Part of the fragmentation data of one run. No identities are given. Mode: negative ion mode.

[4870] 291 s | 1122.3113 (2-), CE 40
182.0215 Th, 286
242.0426 Th, 217
961.7727 Th, 503
962.2754 Th, 282
1011.7796 Th, 415
1012.2822 Th, 265
1061.7858 Th, 214
1062.7908 Th, 274
1071.7998 Th, 789
1072.2998 Th, 544
1072.7997 Th, 343
1112.7996 Th, 302
1113.2906 Th, 271
1122.3016 Th, 999

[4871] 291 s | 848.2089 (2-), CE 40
140.0105 Th, 659
181.0110 Th, 147
182.0217 Th, 196
242.0430 Th, 161
243.0480 Th, 158
707.1956 Th, 489
738.2129 Th, 601
738.7105 Th, 194
788.2233 Th, 999
788.7194 Th, 419
798.2080 Th, 550
798.7100 Th, 206
839.2139 Th, 214
848.2162 Th, 999

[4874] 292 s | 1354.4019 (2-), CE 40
218.0839 Th, 112
221.0660 Th, 138
383.1190 Th, 173
545.1733 Th, 74
1253.8907 Th, 127
1254.3855 Th, 161
1294.8800 Th, 105
1303.8877 Th, 348
1304.3932 Th, 383
1304.8860 Th, 167
1344.8910 Th, 170
1345.3888 Th, 211
1345.8710 Th, 89
1354.4043 Th, 999

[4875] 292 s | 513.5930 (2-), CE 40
78.9578 Th, 314
96.9684 Th, 132
111.0187 Th, 419
134.0461 Th, 999
174.0408 Th, 57
211.0006 Th, 187
217.0477 Th, 134
217.0835 Th, 327
261.0738 Th, 331
346.0550 Th, 62
419.0493 Th, 67
473.0840 Th, 34
513.5931 Th, 228
766.1138 Th, 76

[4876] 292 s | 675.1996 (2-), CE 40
99.0075 Th, 721
101.0231 Th, 280
113.0231 Th, 292
161.0443 Th, 172
221.0659 Th, 238
383.1192 Th, 360
463.1379 Th, 186
484.1424 Th, 496
515.1612 Th, 203
545.1718 Th, 272
565.1691 Th, 999
565.6706 Th, 330
615.1779 Th, 212
675.2005 Th, 440

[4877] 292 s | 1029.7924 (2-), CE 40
182.0214 Th, 156
221.0659 Th, 142
242.0427 Th, 103
383.1190 Th, 163
819.7460 Th, 133
929.7754 Th, 443
930.2747 Th, 251
970.7780 Th, 120
979.7839 Th, 961
980.2823 Th, 574
980.7782 Th, 118
1020.7863 Th, 171
1021.2899 Th, 114
1029.7914 Th, 999

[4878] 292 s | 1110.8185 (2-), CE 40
182.0213 Th, 152
221.0659 Th, 142
242.0431 Th, 91
383.1190 Th, 175
545.1718 Th, 110
1010.8015 Th, 356
1011.3036 Th, 218
1051.8046 Th, 131
1060.8097 Th, 823
1061.3121 Th, 621
1061.8116 Th, 164
1101.8142 Th, 223
1102.3102 Th, 152
1110.8198 Th, 999

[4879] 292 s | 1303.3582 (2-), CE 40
182.0214 Th, 185
221.0658 Th, 90
242.0430 Th, 272
383.1194 Th, 92
1244.3434 Th, 84
1253.3468 Th, 146
1253.8478 Th, 90
1285.3458 Th, 229
1285.8442 Th, 206
1286.3420 Th, 93
1294.3533 Th, 758
1294.8560 Th, 612
1295.3566 Th, 319
1303.3572 Th, 999

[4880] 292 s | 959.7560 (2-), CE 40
140.0106 Th, 535
182.0214 Th, 274
242.0433 Th, 152
268.0589 Th, 186
799.7189 Th, 677
800.2178 Th, 264
849.7262 Th, 509
850.2263 Th, 198
899.7293 Th, 214
900.7430 Th, 255
909.7483 Th, 771
910.2484 Th, 441
950.7459 Th, 174
959.7559 Th, 999

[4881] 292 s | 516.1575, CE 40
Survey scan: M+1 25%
77.1052 Th, 41
84.1103 Th, 38
102.0548 Th, 157
126.0300 Th, 71
127.0502 Th, 52
128.0341 Th, 999
134.0460 Th, 45
146.0448 Th, 343
193.0725 Th, 75
237.0623 Th, 78
239.0668 Th, 77
257.0782 Th, 139
275.0889 Th, 43
516.1574 Th, 840

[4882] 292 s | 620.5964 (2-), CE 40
96.9681 Th, 236
111.0187 Th, 422
128.0340 Th, 231
134.0461 Th, 801
146.0447 Th, 79
158.9253 Th, 89
170.0383 Th, 294
174.9796 Th, 101
192.9904 Th, 75
211.0009 Th, 236
217.5637 Th, 121
217.6060 Th, 118
305.0180 Th, 77
620.5966 Th, 999

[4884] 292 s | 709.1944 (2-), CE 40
99.0075 Th, 356
101.0230 Th, 143
113.0230 Th, 169
117.0180 Th, 136
128.0341 Th, 166
139.0004 Th, 112
181.0113 Th, 171
243.0478 Th, 169
545.1424 Th, 492
576.1594 Th, 267
626.1685 Th, 999
626.6716 Th, 322
647.2256 Th, 155
658.6920 Th, 204

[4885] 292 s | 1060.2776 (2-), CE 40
182.0215 Th, 149
242.0428 Th, 176
383.1170 Th, 59
770.2142 Th, 64
800.2269 Th, 80
1001.2664 Th, 71
1010.2678 Th, 233
1010.7798 Th, 163
1042.2673 Th, 128
1042.7651 Th, 83
1051.2709 Th, 426
1051.7727 Th, 313
1052.2806 Th, 72
1060.2769 Th, 999

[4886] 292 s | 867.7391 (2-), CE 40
140.0106 Th, 412
182.0213 Th, 169
221.0658 Th, 100
242.0428 Th, 124
383.1190 Th, 110
657.6926 Th, 168
668.1809 Th, 160
767.7219 Th, 578
768.2228 Th, 221
808.7248 Th, 115
817.7307 Th, 999
818.2308 Th, 437
867.7383 Th, 833
992.2863 Th, 102

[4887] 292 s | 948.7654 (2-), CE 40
140.0106 Th, 388
182.0213 Th, 156
221.0661 Th, 126
242.0429 Th, 130
383.1188 Th, 133
668.1810 Th, 118
738.7198 Th, 140
848.7490 Th, 518
849.2498 Th, 253
889.7518 Th, 127
898.7572 Th, 999
899.2576 Th, 537
939.7610 Th, 121
948.7661 Th, 886

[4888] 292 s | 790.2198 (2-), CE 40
113.0230 Th, 114
117.0181 Th, 73
139.0000 Th, 86
153.0159 Th, 78
181.0109 Th, 105
243.0483 Th, 144
405.1012 Th, 84
576.1633 Th, 72
626.1688 Th, 384
626.6694 Th, 125
657.1866 Th, 308
657.6873 Th, 122
707.1958 Th, 999
707.6962 Th, 450

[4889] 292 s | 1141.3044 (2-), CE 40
182.0212 Th, 151
242.0429 Th, 181
268.0596 Th, 54
383.1183 Th, 62
881.2493 Th, 66
1082.2892 Th, 65
1091.2960 Th, 179
1091.7941 Th, 132
1123.2950 Th, 133
1123.7809 Th, 76
1132.3008 Th, 464
1132.7949 Th, 339
1133.2756 Th, 101
1141.3065 Th, 999

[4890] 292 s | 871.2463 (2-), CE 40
153.0158 Th, 72
181.0106 Th, 129
221.0665 Th, 84
225.0372 Th, 89
243.0479 Th, 135
383.1190 Th, 100
387.0892 Th, 77
707.1959 Th, 429
707.6939 Th, 115
738.2136 Th, 355
738.7145 Th, 109
788.2225 Th, 999
788.7231 Th, 448
789.2230 Th, 83

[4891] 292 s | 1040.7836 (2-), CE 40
182.0213 Th, 220
242.0430 Th, 164
880.7451 Th, 515
881.2491 Th, 292
930.7557 Th, 335
931.2526 Th, 222
980.7598 Th, 227
981.2621 Th, 161
981.7664 Th, 281
990.7756 Th, 730
991.2770 Th, 493
1031.7750 Th, 267
1032.2727 Th, 183
1040.7800 Th, 999

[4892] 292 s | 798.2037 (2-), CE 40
113.0230 Th, 337
140.0106 Th, 587
182.0213 Th, 238
637.6652 Th, 999
638.1662 Th, 428
665.1699 Th, 250
687.6719 Th, 497
688.1718 Th, 234
715.1782 Th, 343
737.6848 Th, 206
738.6927 Th, 236
747.6957 Th, 511
748.1945 Th, 248
798.2084 Th, 244

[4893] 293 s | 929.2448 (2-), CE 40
140.0105 Th, 423
182.0215 Th, 128
221.0660 Th, 101
383.1192 Th, 106
788.2222 Th, 297
788.7224 Th, 132
819.2393 Th, 401
819.7438 Th, 142
869.2492 Th, 686
869.7504 Th, 300
879.2346 Th, 361
879.7360 Th, 148
920.2366 Th, 246
929.2437 Th, 999

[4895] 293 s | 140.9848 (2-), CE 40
51.8858 Th, 139
53.9696 Th, 128
61.0811 Th, 125
66.2411 Th, 115
70.1370 Th, 119
70.6468 Th, 124
85.3217 Th, 141
96.9589 Th, 499
100.0394 Th, 120
125.9947 Th, 229
140.9851 Th, 999

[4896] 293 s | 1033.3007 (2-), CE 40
181.0106 Th, 95
221.0658 Th, 99
225.0375 Th, 116
243.0482 Th, 115
383.1184 Th, 129
387.0884 Th, 111
869.2484 Th, 408
869.7482 Th, 188
900.2657 Th, 266
900.7682 Th, 165
950.2767 Th, 999
950.7755 Th, 694
951.2737 Th, 150
1033.3152 Th, 77

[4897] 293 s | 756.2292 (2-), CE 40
113.0231 Th, 239
221.0660 Th, 246
383.1190 Th, 355
544.1638 Th, 197
545.1715 Th, 246
565.1696 Th, 586
565.6708 Th, 186
596.1881 Th, 255
625.1906 Th, 144
646.1965 Th, 999
646.6973 Th, 399
696.2050 Th, 181
707.2267 Th, 163
756.2261 Th, 673

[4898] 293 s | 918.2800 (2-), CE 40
161.0444 Th, 167
221.0660 Th, 311
383.1191 Th, 407
545.1721 Th, 236
707.2257 Th, 181
727.2231 Th, 566
727.7238 Th, 191
758.2412 Th, 258
778.2401 Th, 124
808.2503 Th, 999
808.7511 Th, 372
858.2582 Th, 132
909.2744 Th, 136
918.2802 Th, 703

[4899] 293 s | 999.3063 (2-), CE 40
161.0444 Th, 183
221.0660 Th, 338
383.1191 Th, 470
545.1718 Th, 266
707.2252 Th, 183
808.2502 Th, 533
808.7510 Th, 282
839.2688 Th, 211
859.2655 Th, 147
889.2769 Th, 999
889.7776 Th, 524
939.2863 Th, 145
990.3010 Th, 154
999.3060 Th, 960

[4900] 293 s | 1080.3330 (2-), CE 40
161.0443 Th, 154
221.0659 Th, 310
383.1190 Th, 452
545.1717 Th, 231
707.2244 Th, 159
869.2781 Th, 124
889.2759 Th, 421
889.7778 Th, 215
920.2946 Th, 159
970.3038 Th, 735
970.8016 Th, 477
1020.3107 Th, 151
1071.3240 Th, 155
1080.3309 Th, 999

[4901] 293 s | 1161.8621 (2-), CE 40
161.0444 Th, 164
221.0661 Th, 323
383.1192 Th, 440
545.1714 Th, 233
707.2254 Th, 170
970.3037 Th, 278
970.8026 Th, 204
1051.3287 Th, 510
1051.8296 Th, 391
1052.3302 Th, 145
1102.3337 Th, 133
1111.3210 Th, 164
1152.3480 Th, 178
1161.8528 Th, 999

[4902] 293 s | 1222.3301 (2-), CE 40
182.0214 Th, 160
221.0660 Th, 67
242.0428 Th, 205
383.1202 Th, 64
962.2801 Th, 58
1163.3138 Th, 74
1172.3264 Th, 169
1172.8165 Th, 105
1204.3237 Th, 161
1204.8192 Th, 138
1213.3292 Th, 613
1213.8206 Th, 460
1214.3013 Th, 95
1222.3291 Th, 999

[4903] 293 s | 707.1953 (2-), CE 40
99.0075 Th, 299
101.0232 Th, 159
113.0231 Th, 274
128.0341 Th, 247
181.0109 Th, 218
225.0374 Th, 148
243.0482 Th, 221
576.1599 Th, 230
607.1791 Th, 375
626.1678 Th, 256
647.2310 Th, 143
657.1872 Th, 999
657.6893 Th, 412
707.1951 Th, 695

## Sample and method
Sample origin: Edwardsiella tarda
Acquired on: Agilent 6470A
This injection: material: Bacterial cells; medium: M9 minimal medium; strain: ATCC 15947; time: 5 h; treatment: control (no arginine); chromatography: Normal phase; Agilent ZORBAX Eclipse Plus C18 (100 x 2.1 mm, 3.5 µm)
Data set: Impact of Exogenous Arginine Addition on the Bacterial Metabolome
